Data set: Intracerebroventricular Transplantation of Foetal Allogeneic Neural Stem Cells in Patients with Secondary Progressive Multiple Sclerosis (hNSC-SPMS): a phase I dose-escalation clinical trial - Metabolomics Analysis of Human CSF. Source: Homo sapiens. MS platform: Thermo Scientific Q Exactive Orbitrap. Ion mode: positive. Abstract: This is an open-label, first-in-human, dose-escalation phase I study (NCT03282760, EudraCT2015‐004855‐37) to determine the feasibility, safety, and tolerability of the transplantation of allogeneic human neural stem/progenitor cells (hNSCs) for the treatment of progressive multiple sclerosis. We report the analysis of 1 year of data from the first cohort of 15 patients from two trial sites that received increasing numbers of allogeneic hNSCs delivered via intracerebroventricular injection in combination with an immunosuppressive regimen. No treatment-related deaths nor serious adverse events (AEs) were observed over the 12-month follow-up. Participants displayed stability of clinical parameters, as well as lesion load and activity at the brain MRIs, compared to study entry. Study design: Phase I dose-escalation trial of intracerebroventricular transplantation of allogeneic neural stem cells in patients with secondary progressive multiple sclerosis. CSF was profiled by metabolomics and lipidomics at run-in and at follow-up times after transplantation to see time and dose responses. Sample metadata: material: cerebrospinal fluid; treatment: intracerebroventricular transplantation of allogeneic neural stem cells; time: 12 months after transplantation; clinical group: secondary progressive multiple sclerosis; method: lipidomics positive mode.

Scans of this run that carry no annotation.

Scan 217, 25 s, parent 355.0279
#m/z	relative abundance
73.0474	137
74.9025	83
91.0580	473
128.9536	371
182.9524	102
191.0400	999
191.0766	851
272.9148	99
285.0090	315
312.1391	104
317.0823	105

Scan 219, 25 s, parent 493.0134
#m/z	relative abundance
82.9455	203
104.9927	999
128.9535	854
155.8596	74
186.9952	558
246.3039	72
246.9508	294
247.0031	354
259.3089	75
268.9971	130
367.9903	82

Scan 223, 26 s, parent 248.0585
#m/z	relative abundance
82.9456	202
104.9928	881
105.9959	276
225.0422	999

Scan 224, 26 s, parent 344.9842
#m/z	relative abundance
62.9826	99
104.9927	999
229.2509	60
262.9817	254

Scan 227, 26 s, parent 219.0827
#m/z	relative abundance
59.9969	62
62.0621	68
62.9825	154
97.9877	65
134.9966	97
136.9403	79
159.0509	461
177.0613	348
219.0827	999

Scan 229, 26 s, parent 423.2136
#m/z	relative abundance
50.3242	423
54.6816	475
69.7065	447
70.6510	490
72.3013	522
80.4204	494
172.7477	682
191.0233	531
423.2084	999

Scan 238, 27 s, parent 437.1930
#m/z	relative abundance
303.1207	11
437.1930	999

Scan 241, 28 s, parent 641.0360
#m/z	relative abundance
62.9827	365
91.0753	247
104.9930	356
179.0428	261
179.0590	243
186.9953	321
226.9877	999
258.0224	281
268.9985	339
378.2114	289
421.6884	270

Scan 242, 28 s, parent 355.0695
#m/z	relative abundance
73.0475	196
91.0578	999
128.9538	388
184.1354	186
191.0397	518
191.0768	723
213.1966	192
285.0088	362
343.7658	172
355.0699	241

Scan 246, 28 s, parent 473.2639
#m/z	relative abundance
59.0613	999

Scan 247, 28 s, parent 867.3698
#m/z	relative abundance
128.9534	59
453.1672	999

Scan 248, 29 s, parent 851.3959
#m/z	relative abundance
166.9522	31
437.1934	999
731.8235	30

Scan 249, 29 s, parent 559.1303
#m/z	relative abundance
62.9825	437
68.9485	156
80.1095	190
104.9928	244
144.9853	390
169.0265	192
186.9958	231
203.1168	189
226.9868	521
559.1325	999

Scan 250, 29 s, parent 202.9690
#m/z	relative abundance
62.9826	471
114.0701	91
119.0191	999
120.9664	230
137.0293	669
161.0411	120
161.0660	238
179.0767	315

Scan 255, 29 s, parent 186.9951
#m/z	relative abundance
104.9927	999

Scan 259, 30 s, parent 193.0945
#m/z	relative abundance
65.8892	71
116.9880	84
156.1469	89
193.0951	999

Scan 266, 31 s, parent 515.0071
#m/z	relative abundance
104.9927	779
128.9535	49
186.9953	999
268.9981	343

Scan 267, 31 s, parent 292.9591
#m/z	relative abundance
128.9536	999

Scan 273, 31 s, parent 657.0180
#m/z	relative abundance
63.9958	414
104.9925	999
138.8777	371
186.9950	566
194.0814	447
214.2507	410
230.9071	447
247.0043	919
332.6665	426
379.2188	404
587.3975	393

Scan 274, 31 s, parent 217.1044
#m/z	relative abundance
62.0414	131
161.1495	155
217.1048	999

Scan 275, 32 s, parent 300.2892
#m/z	relative abundance
74.2203	148
94.7815	165
157.5004	161
165.4110	165
182.6684	177
222.2870	163
235.2958	174
300.2896	999

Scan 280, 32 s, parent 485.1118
#m/z	relative abundance
94.8886	215
100.9153	227
213.9270	238
328.9406	247
374.4541	265
483.2464	275
485.1107	999

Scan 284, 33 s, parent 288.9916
#m/z	relative abundance
58.8933	185
58.9559	168
64.9781	670
81.0567	180
91.1108	193
104.9930	999
210.1122	204
213.9126	204

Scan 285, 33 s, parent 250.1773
#m/z	relative abundance
51.9343	384
70.0952	418
79.9416	447
175.9184	598
192.9018	563
227.0215	578
229.0002	550
250.1762	999

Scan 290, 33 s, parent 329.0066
#m/z	relative abundance
104.9927	999
247.0036	139

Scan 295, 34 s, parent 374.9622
#m/z	relative abundance
54.7607	75
57.4175	72
74.2969	69
87.4278	73
125.5189	82
128.9536	999
196.7274	78
208.0109	82

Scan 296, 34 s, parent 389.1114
#m/z	relative abundance
84.3889	625
104.9925	999
159.5122	655
177.0246	729
266.2815	729

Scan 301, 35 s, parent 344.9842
#m/z	relative abundance
71.9192	49
72.9052	43
79.9417	48
104.9927	999
157.2040	67
261.0292	64
262.9811	222

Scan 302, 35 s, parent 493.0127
#m/z	relative abundance
85.9719	100
104.9926	999
128.9535	190
186.9951	237
221.8791	100
246.8440	119
247.0035	682
284.2512	122
329.0090	122
353.4305	111
405.4603	111

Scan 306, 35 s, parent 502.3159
#m/z	relative abundance
88.1125	999
99.9882	217
118.9637	240
151.9862	225
247.1854	256
322.8752	245
439.6541	386

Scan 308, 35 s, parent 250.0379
#m/z	relative abundance
55.4758	725
59.4192	705
86.5058	691
227.0210	999

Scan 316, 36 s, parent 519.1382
#m/z	relative abundance
57.9289	711
93.0205	761
167.0551	999
239.7966	852
346.2036	848
367.9573	794

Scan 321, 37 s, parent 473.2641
#m/z	relative abundance
59.0613	999

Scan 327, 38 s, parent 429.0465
#m/z	relative abundance
59.1956	666
86.1313	789
227.2421	917
361.3810	999

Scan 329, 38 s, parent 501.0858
#m/z	relative abundance
128.9534	999
217.7941	882
242.0619	999
272.0473	950

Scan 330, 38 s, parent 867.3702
#m/z	relative abundance
404.1697	739
453.1626	888
490.4991	800
659.8815	999

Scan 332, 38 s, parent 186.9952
#m/z	relative abundance
104.9927	999

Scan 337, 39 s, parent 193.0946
#m/z	relative abundance
61.9733	201
77.1081	219
91.8800	225
102.0155	215
193.0947	999

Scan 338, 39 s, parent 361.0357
#m/z	relative abundance
77.9300	791
114.0736	878
219.8432	885
260.1099	945
264.0723	999

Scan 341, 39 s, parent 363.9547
#m/z	relative abundance
60.4707	301
65.0040	317
67.2267	317
70.9433	268
82.8218	321
101.2842	330
104.3259	290
104.9928	999
159.6712	391
208.7042	287
254.4277	345

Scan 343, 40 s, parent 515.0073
#m/z	relative abundance
100.1292	90
101.8975	83
104.9926	840
174.8875	94
186.9954	999
218.8323	91
268.9981	491

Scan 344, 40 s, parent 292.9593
#m/z	relative abundance
54.4711	36
68.6007	35
71.5243	33
79.6428	37
104.4231	36
114.6166	45
128.9536	999
157.4047	38
159.7076	39
166.4606	36
202.3819	52
220.0150	49
238.0234	49

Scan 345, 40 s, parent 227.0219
#m/z	relative abundance
62.9826	999
121.0165	215
139.0270	243
144.0325	476
144.9852	83
148.9149	62
162.0423	118
163.0632	132
167.0556	83
181.0747	137
227.0215	152

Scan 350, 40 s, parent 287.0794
#m/z	relative abundance
50.0784	179
62.9826	418
104.9930	270
119.8564	249
204.9938	315
227.0219	999

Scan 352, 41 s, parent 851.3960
#m/z	relative abundance
69.0872	234
138.1588	254
180.2146	244
212.0991	279
437.1916	999
527.0869	327
581.6622	299

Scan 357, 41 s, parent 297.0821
#m/z	relative abundance
73.9995	164
91.0579	314
208.2082	187
266.9969	205
281.0513	299
283.0311	999

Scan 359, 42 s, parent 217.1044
#m/z	relative abundance
63.9143	81
79.8692	108
82.0029	92
90.0233	82
113.0339	95
119.9662	99
170.0460	102
217.1050	999

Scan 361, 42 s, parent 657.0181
#m/z	relative abundance
61.2465	853
67.4251	804
71.5105	847
82.2784	882
100.6210	823
171.0017	981
420.8115	999

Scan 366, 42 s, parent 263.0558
#m/z	relative abundance
51.0125	82
91.1217	120
97.9335	112
101.0003	96
104.9927	999
119.0190	668
137.0294	631
161.0412	121
161.0658	954
179.0766	708
190.8506	103
263.0556	961

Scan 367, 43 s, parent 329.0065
#m/z	relative abundance
104.9927	999
123.1338	33
227.0229	45
247.0043	133

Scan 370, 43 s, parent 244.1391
#m/z	relative abundance
97.9803	30
101.0090	85
106.0846	36
119.0191	999
137.0294	635
142.0349	671
160.0454	324
161.0428	38
161.0657	959
179.0763	784
184.0819	82

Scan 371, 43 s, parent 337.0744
#m/z	relative abundance
54.0069	20
98.0845	25
152.8157	26
181.1192	31
202.2140	30
337.0746	999

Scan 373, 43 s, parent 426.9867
#m/z	relative abundance
83.9254	284
86.9678	283
104.9929	999
177.0291	305
236.0183	366
262.9810	967

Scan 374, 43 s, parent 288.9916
#m/z	relative abundance
64.9782	999
104.9927	368
165.9280	196
181.1872	186
184.0256	173
206.9884	235
210.9327	213
229.0019	217
264.1099	184
284.7309	181

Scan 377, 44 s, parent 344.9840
#m/z	relative abundance
104.9927	999
173.2097	67
261.0301	178
262.9813	258
265.1803	70
302.7652	66

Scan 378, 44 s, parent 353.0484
#m/z	relative abundance
57.0582	217
64.9509	238
72.0893	223
78.0643	217
87.9786	229
128.9538	999
197.9324	284
317.2445	275

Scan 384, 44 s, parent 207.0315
#m/z	relative abundance
82.9525	181
119.0194	185
142.0350	207
143.0358	999
161.0468	597
161.1218	194

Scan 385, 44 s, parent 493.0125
#m/z	relative abundance
104.9927	999
138.1495	256
149.0171	244
174.0954	276
247.0039	882
399.2467	284

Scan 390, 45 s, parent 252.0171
#m/z	relative abundance
55.2003	221
66.4872	225
70.2774	205
75.0404	222
79.8422	229
95.4823	223
105.8130	226
123.6739	273
221.6969	238
229.0009	999
247.0118	404

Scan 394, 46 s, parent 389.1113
#m/z	relative abundance
53.7184	763
70.5223	634
81.1219	763
83.9169	751
252.8858	942
356.7458	999
